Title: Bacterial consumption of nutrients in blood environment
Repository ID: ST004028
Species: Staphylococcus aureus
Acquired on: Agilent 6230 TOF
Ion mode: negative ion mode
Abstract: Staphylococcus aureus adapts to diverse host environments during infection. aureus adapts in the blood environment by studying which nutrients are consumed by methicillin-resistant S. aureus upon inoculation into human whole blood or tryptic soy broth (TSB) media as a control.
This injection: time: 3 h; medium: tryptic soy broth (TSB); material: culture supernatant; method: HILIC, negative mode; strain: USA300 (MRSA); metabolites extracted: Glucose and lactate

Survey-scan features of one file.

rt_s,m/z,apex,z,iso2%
683,770.427,1.3e4,-,-
683,408.199,1.3e4,-,-
683,698.376,1.1e4,-,-
683,923.555,1.1e4,-,-
683,546.249,1.0e4,-,-
683,642.326,1.0e4,-,-
683,751.388,7.2e3,-,-
683,834.418,6.9e3,-,-
684,502.284,4.2e4,1,-
684,675.382,2.1e4,-,-
684,463.254,1.2e4,-,-
684,872.490,6.1e3,-,-
685,331.112,4.8e4,1,-
685,520.287,4.4e4,-,-
685,366.213,4.1e4,1,-
685,222.048,2.2e4,-,-
685,731.413,1.7e4,1,46
685,403.125,9.9e3,-,-
685,412.201,6.1e3,-,-
686,393.219,5.3e4,-,-
686,369.196,5.2e4,1,-
686,695.438,4.8e4,1,10
686,290.036,4.6e4,1,-
686,383.191,4.6e4,1,40
686,543.308,2.8e4,1,-
686,414.143,1.6e4,-,-
686,565.294,1.4e4,-,-
686,579.288,1.4e4,1,-
686,717.417,1.3e4,1,-
686,394.216,1.2e4,-,-
686,231.062,9.9e3,-,-
686,302.145,9.5e3,-,-
686,462.219,8.1e3,-,-
686,317.143,7.8e3,-,-
686,753.397,7.2e3,-,-
686,739.401,7.2e3,-,-
686,239.038,6.9e3,-,-
686,271.070,6.9e3,-,-
686,445.192,6.8e3,-,-
686,584.323,6.1e3,-,-
